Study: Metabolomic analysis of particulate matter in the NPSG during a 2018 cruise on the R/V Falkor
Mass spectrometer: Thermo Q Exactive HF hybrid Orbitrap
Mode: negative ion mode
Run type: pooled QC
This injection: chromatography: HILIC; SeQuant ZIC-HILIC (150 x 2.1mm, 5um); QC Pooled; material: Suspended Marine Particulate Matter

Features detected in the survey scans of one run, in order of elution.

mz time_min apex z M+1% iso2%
142.962 14.47 1.1e5 - - -
92.024 14.48 6.8e5 - - -
65.013 14.48 6.2e5 - - -
148.051 14.48 5.3e5 - - -
110.035 14.48 3.2e5 - - -
107.024 14.48 3.1e5 - - -
98.024 14.48 2.9e5 - - -
80.011 14.48 2.0e5 - - -
114.019 14.48 1.8e5 - - -
69.008 14.48 1.8e5 - - -
61.010 14.48 1.5e5 - - -
96.008 14.48 1.4e5 - - -
110.043 14.48 1.2e5 - - -
140.046 14.48 1.1e5 - - -
108.056 14.48 9.1e4 - - -
191.056 14.48 8.4e4 - - -
94.913 14.50 1.8e5 - - -
84.008 14.50 1.6e5 - - -
94.004 14.50 1.5e5 - - -
166.061 14.50 1.5e5 - - -
100.039 14.50 1.3e5 - - -
219.087 14.50 9.1e4 - - -
150.030 14.50 9.0e4 - - -
119.060 14.50 8.7e4 - - -
96.911 14.51 8.1e4 - - -
96.976 14.53 8.2e4 - - -
215.092 14.56 1.6e5 - - -
243.124 14.56 1.2e5 - - -
61.027 14.57 2.4e5 - - -
227.355 14.57 1.9e5 - - -
213.073 14.57 9.3e4 - - -
166.054 14.57 9.0e4 - - -
289.130 14.60 1.0e5 - - -
273.135 14.62 1.1e5 - - -
105.045 14.63 6.6e5 - - -
157.051 14.63 5.8e5 - - -
110.035 14.63 5.6e5 - - -
82.040 14.63 5.6e5 - - -
123.055 14.63 5.5e5 - - -
81.045 14.63 5.3e5 - - -
65.997 14.63 5.2e5 - - -
107.024 14.63 5.1e5 - - -
150.066 14.63 5.1e5 - - -
95.024 14.63 4.8e5 - - -
162.066 14.63 4.7e5 - - -
159.067 14.63 4.2e5 - - -
124.051 14.63 4.1e5 - - -
111.055 14.63 3.7e5 - - -
125.035 14.63 3.6e5 - - -
138.066 14.63 3.4e5 - - -
108.019 14.63 3.4e5 - - -
97.040 14.63 3.3e5 - - -
189.078 14.63 3.0e5 - - -
121.040 14.63 2.9e5 - - -
177.077 14.63 2.8e5 - - -
187.062 14.63 2.8e5 - - -
146.071 14.63 2.6e5 - - -
137.035 14.63 2.6e5 - - -
111.019 14.63 2.5e5 - - -
161.046 14.63 2.4e5 - - -
173.082 14.63 2.3e5 - - -
149.046 14.63 2.3e5 - - -
140.046 14.63 2.2e5 - - -
60.957 14.63 2.2e5 - - -
172.062 14.63 2.0e5 - - -
146.035 14.63 1.9e5 - - -
113.035 14.63 1.8e5 - - -
119.024 14.63 1.8e5 - - -
216.089 14.63 1.7e5 - - -
134.071 14.63 1.7e5 - - -
152.046 14.63 1.6e5 - - -
202.073 14.63 1.6e5 - - -
96.056 14.63 1.5e5 - - -
135.055 14.63 1.5e5 - - -
238.949 14.63 1.4e5 - - -
165.077 14.63 1.2e5 - - -
183.067 14.63 1.2e5 - - -
61.004 14.63 1.1e5 - - -
191.056 14.63 9.4e4 - - -
121.051 14.65 5.3e5 - - -
171.067 14.65 4.3e5 - - -
130.040 14.65 4.2e5 - - -
133.051 14.65 3.8e5 - - -
175.062 14.65 3.6e5 - - -
147.067 14.65 2.9e5 - - -
198.078 14.65 1.7e5 - - -
128.967 14.65 9.2e4 - - -
188.057 14.66 1.1e5 - - -
150.959 14.66 9.7e4 - - -
60.870 14.70 5.6e5 - - -
98.966 14.73 1.4e5 - - -
61.027 14.74 2.6e5 - - -
61.009 14.74 1.5e5 - - -
61.017 14.76 4.5e5 - - -
129.091 14.76 1.4e5 - - -
97.065 14.76 1.0e5 - - -
101.023 14.77 1.1e5 - - -
346.872 14.77 1.1e5 - - -
152.917 14.77 9.5e4 - - -
61.027 14.79 3.1e5 - - -
60.957 14.79 2.1e5 - - -
99.019 14.79 2.1e5 - - -
146.071 14.79 1.2e5 - - -
217.108 14.79 8.5e4 - - -
166.054 14.80 1.4e5 - - -
157.015 14.80 1.2e5 - - -
114.935 14.82 2.7e5 - - -
227.358 14.83 1.6e5 - - -
149.962 14.83 9.0e4 - - -
144.974 14.83 8.6e4 - - -
243.124 14.83 7.8e4 - - -
85.028 14.85 1.6e5 - - -
256.947 14.85 1.2e5 - - -
187.097 14.86 1.2e5 - - -
210.078 14.86 8.7e4 - - -
108.056 14.89 7.8e4 - - -
180.958 14.91 1.5e5 - - -
152.046 14.91 1.1e5 - - -
136.076 14.91 7.8e4 - - -
164.046 14.92 1.3e5 - - -
216.089 14.94 1.0e5 - - -
60.870 14.95 6.1e5 - - -
60.974 14.95 2.1e5 - - -
213.149 14.95 1.4e5 - - -
98.966 14.97 1.4e5 - - -
113.035 14.97 1.4e5 - - -
96.008 14.97 9.5e4 - - -
96.056 14.98 1.3e5 - - -
129.055 15.02 2.6e5 - - -
203.093 15.02 1.4e5 - - -
202.073 15.02 1.4e5 - - -
116.024 15.02 1.2e5 - - -
146.035 15.02 1.2e5 - - -
185.082 15.02 1.1e5 - - -
61.009 15.02 1.1e5 - - -
150.959 15.02 1.0e5 - - -
61.036 15.03 1.8e5 - - -
133.040 15.05 1.0e5 - - -
61.004 15.06 1.8e5 - - -
249.977 15.08 4.4e5 - - -
198.956 15.08 9.5e4 - - -
60.967 15.09 5.3e5 - - -
61.009 15.09 1.7e5 - - -
174.940 15.09 1.1e5 - - -
147.029 15.09 9.4e4 - - -
61.017 15.11 4.6e5 - - -
84.008 15.11 1.3e5 - - -
117.018 15.11 1.2e5 - - -
191.056 15.11 1.1e5 - - -
96.969 15.12 3.0e5 - - -
259.119 15.12 1.5e5 - - -
94.963 15.12 1.1e5 - - -
100.039 15.12 8.4e4 - - -
68.013 15.14 5.9e5 - - -
65.013 15.14 4.9e5 - - -
116.927 15.14 4.7e5 - - -
66.009 15.14 4.5e5 - - -
60.974 15.14 1.8e5 - - -
74.024 15.14 1.7e5 - - -
346.872 15.14 1.3e5 - - -
97.065 15.17 1.1e5 - - -
89.023 15.17 8.1e4 - - -
243.124 15.18 9.7e4 - - -
125.899 15.18 9.6e4 - - -
114.935 15.21 2.5e5 - - -
227.358 15.21 1.5e5 - - -
61.036 15.23 2.2e5 - - -
61.001 15.26 5.3e5 - - -
127.039 15.26 1.5e5 - - -
157.015 15.26 9.0e4 - - -
135.055 15.27 1.2e5 - - -
96.976 15.27 1.0e5 - - -
92.959 15.27 8.4e4 - - -
148.051 15.30 6.3e5 - - -
131.035 15.30 4.5e5 - - -
114.935 15.30 2.6e5 - - -
90.009 15.30 2.4e5 - - -
93.008 15.30 2.4e5 - - -
216.089 15.30 1.3e5 - - -
94.029 15.30 1.2e5 - - -
133.059 15.30 1.2e5 - - -
61.027 15.32 2.6e5 - - -
101.034 15.32 1.4e5 - - -
150.959 15.32 9.3e4 - - -
213.073 15.35 8.7e4 - - -
133.040 15.37 1.9e5 - - -
138.066 15.37 1.6e5 - - -
100.039 15.37 1.2e5 - - -
142.962 15.37 1.1e5 - - -
213.089 15.37 1.0e5 - - -
147.029 15.37 9.4e4 - - -
75.008 15.38 1.9e5 - - -
96.911 15.38 1.1e5 - - -
84.008 15.38 1.0e5 - - -
96.008 15.38 8.6e4 - - -
135.982 15.38 7.7e4 - - -
136.051 15.41 5.5e5 - - -
65.013 15.41 5.2e5 - - -
122.035 15.41 4.7e5 - - -
133.051 15.41 3.5e5 - - -
149.046 15.41 2.2e5 - - -
172.062 15.41 2.0e5 - - -
119.024 15.41 1.9e5 - - -
187.062 15.41 1.8e5 - - -
201.077 15.41 1.8e5 - - -
116.024 15.41 1.4e5 - - -
146.071 15.41 1.4e5 - - -
113.035 15.41 1.1e5 - - -
164.046 15.41 1.1e5 - - -
89.013 15.41 1.1e5 - - -
219.087 15.41 1.0e5 - - -
89.023 15.41 1.0e5 - - -
134.071 15.41 9.1e4 - - -
198.078 15.44 1.4e5 - - -
61.114 15.46 6.9e5 - - -
60.870 15.46 6.6e5 - - -
61.017 15.46 4.9e5 - - -
227.354 15.46 1.9e5 - - -
238.949 15.46 1.6e5 - - -
174.940 15.46 9.6e4 - - -
272.925 15.47 9.3e4 - - -
129.091 15.49 1.3e5 - - -
203.093 15.50 1.2e5 - - -
164.082 15.50 8.6e4 - - -
346.872 15.52 1.2e5 - - -
60.870 15.55 6.3e5 - - -
143.070 15.56 1.1e5 - - -
137.940 15.56 1.1e5 - - -
108.055 15.56 8.2e4 - - -
61.017 15.58 3.7e5 - - -
101.035 15.58 1.2e5 - - -
125.899 15.58 9.8e4 - - -
141.965 15.64 8.7e4 - - -
61.037 15.66 1.2e5 - - -
101.023 15.66 1.1e5 - - -
289.130 15.66 8.1e4 - - -
65.013 15.67 5.4e5 - - -
110.043 15.67 1.5e5 - - -
173.977 15.67 1.0e5 - - -
96.008 15.67 8.3e4 - - -
94.913 15.70 1.1e5 - - -
134.035 15.72 5.0e5 - - -
105.045 15.72 4.9e5 - - -
122.035 15.72 4.2e5 - - -
163.062 15.72 3.6e5 - - -
171.067 15.72 3.5e5 - - -
107.043 15.72 3.4e5 - - -
133.051 15.72 2.2e5 - - -
144.056 15.72 1.8e5 - - -
146.071 15.72 1.5e5 - - -
111.019 15.72 1.5e5 - - -
96.056 15.72 1.4e5 - - -
164.046 15.72 1.3e5 - - -
166.061 15.72 1.2e5 - - -
140.046 15.72 1.1e5 - - -
216.089 15.72 1.0e5 - - -
135.055 15.72 1.0e5 - - -
108.056 15.72 7.8e4 - - -
131.035 15.73 4.0e5 - - -
157.051 15.73 3.9e5 - - -
133.040 15.73 1.9e5 - - -
187.062 15.73 1.9e5 - - -
116.024 15.73 1.5e5 - - -
194.905 15.73 1.1e5 - - -
146.035 15.73 1.1e5 - - -
157.015 15.73 8.6e4 - - -
61.002 15.75 4.8e5 - - -
60.974 15.76 1.7e5 - - -
60.870 15.78 6.3e5 - - -
142.962 15.78 1.0e5 - - -
114.935 15.79 2.3e5 - - -
201.077 15.79 1.3e5 - - -
94.963 15.79 1.1e5 - - -
165.018 15.79 1.1e5 - - -
61.009 15.82 1.8e5 - - -
166.054 15.82 1.3e5 - - -
61.027 15.84 2.7e5 - - -
137.035 15.84 2.0e5 - - -
123.019 15.84 1.2e5 - - -
117.018 15.84 8.3e4 - - -
116.933 15.85 1.7e5 - - -
61.017 15.87 6.0e5 - - -
75.008 15.87 2.0e5 - - -
61.998 15.87 1.9e5 - - -
117.928 15.87 1.4e5 - - -
149.962 15.87 1.3e5 - - -
165.077 15.87 1.2e5 - - -
60.957 15.88 2.6e5 - - -
61.010 15.88 1.4e5 - - -
129.018 15.88 1.0e5 - - -
289.130 15.90 1.0e5 - - -
213.073 15.90 9.7e4 - - -
108.039 15.90 8.0e4 - - -
118.040 15.92 4.7e5 - - -
157.051 15.92 4.7e5 - - -
187.062 15.92 2.2e5 - - -
144.056 15.92 1.9e5 - - -
161.046 15.92 1.8e5 - - -
198.078 15.92 1.7e5 - - -
185.082 15.92 1.7e5 - - -
172.062 15.92 1.6e5 - - -
174.067 15.92 1.3e5 - - -
216.089 15.92 1.3e5 - - -
133.051 15.93 3.5e5 - - -
186.078 15.93 2.5e5 - - -
174.940 15.93 1.2e5 - - -
129.091 15.95 1.3e5 - - -
213.149 15.96 1.1e5 - - -
73.028 16.01 2.2e5 - - -
215.092 16.01 1.5e5 - - -
227.352 16.01 1.5e5 - - -
147.029 16.02 9.9e4 - - -
61.027 16.04 2.7e5 - - -
259.119 16.04 1.1e5 - - -
190.073 16.05 1.2e5 - - -
85.028 16.05 1.1e5 - - -
94.913 16.05 1.1e5 - - -
134.960 16.05 1.1e5 - - -
164.082 16.05 9.5e4 - - -
89.023 16.05 8.8e4 - - -
129.018 16.07 1.2e5 - - -
191.056 16.08 1.2e5 - - -
213.089 16.08 9.2e4 - - -
217.108 16.08 8.1e4 - - -
134.035 16.10 6.3e5 - - -
163.062 16.10 4.7e5 - - -
150.066 16.10 4.4e5 - - -
86.024 16.10 3.7e5 - - -
108.019 16.10 3.7e5 - - -
162.067 16.10 2.7e5 - - -
114.019 16.10 1.8e5 - - -
164.046 16.10 1.6e5 - - -
166.061 16.10 1.6e5 - - -
146.071 16.10 1.6e5 - - -
96.008 16.10 1.6e5 - - -
150.030 16.10 1.5e5 - - -
140.046 16.10 1.4e5 - - -
119.024 16.10 1.4e5 - - -
146.035 16.10 1.4e5 - - -
100.039 16.10 1.2e5 - - -
204.089 16.10 9.3e4 - - -
225.089 16.10 8.1e4 - - -
118.040 16.11 4.2e5 - - -
159.067 16.11 4.2e5 - - -
61.003 16.11 3.8e5 - - -
90.009 16.11 2.3e5 - - -
202.073 16.11 1.9e5 - - -
160.051 16.11 1.9e5 - - -
149.046 16.11 1.8e5 - - -
116.024 16.11 1.7e5 - - -
60.980 16.11 1.5e5 - - -
165.077 16.11 1.4e5 - - -
178.062 16.11 1.0e5 - - -
210.078 16.11 9.1e4 - - -
158.046 16.11 8.9e4 - - -
120.056 16.13 5.3e5 - - -
131.035 16.13 4.9e5 - - -
130.040 16.13 4.3e5 - - -
147.067 16.13 3.0e5 - - -
216.089 16.13 1.5e5 - - -
89.013 16.13 1.4e5 - - -
174.067 16.13 1.1e5 - - -
148.051 16.14 6.3e5 - - -
81.045 16.14 6.2e5 - - -
121.051 16.14 5.7e5 - - -
136.051 16.14 5.6e5 - - -
66.009 16.14 5.5e5 - - -
122.035 16.14 5.4e5 - - -
65.997 16.14 5.0e5 - - -
82.040 16.14 4.5e5 - - -
107.024 16.14 3.8e5 - - -
175.062 16.14 3.5e5 - - -
110.035 16.14 3.3e5 - - -
99.019 16.14 2.8e5 - - -
121.040 16.14 2.3e5 - - -
113.035 16.14 1.9e5 - - -
111.019 16.14 1.8e5 - - -
198.078 16.14 1.8e5 - - -
94.029 16.14 1.7e5 - - -
152.046 16.14 1.6e5 - - -
84.008 16.14 1.4e5 - - -
108.056 16.14 1.3e5 - - -
188.057 16.14 1.0e5 - - -
127.050 16.14 7.7e4 - - -
60.870 16.16 6.1e5 - - -
183.067 16.16 8.9e4 - - -
138.066 16.17 2.4e5 - - -
74.024 16.17 2.3e5 - - -
173.082 16.17 1.9e5 - - -
133.040 16.17 1.7e5 - - -
135.055 16.17 1.4e5 - - -
134.071 16.17 1.3e5 - - -
94.963 16.17 1.3e5 - - -
101.023 16.17 1.1e5 - - -
61.010 16.19 1.5e5 - - -
129.091 16.19 1.1e5 - - -
174.941 16.21 1.1e5 - - -
61.017 16.24 5.7e5 - - -
61.009 16.27 1.5e5 - - -
143.071 16.27 1.0e5 - - -
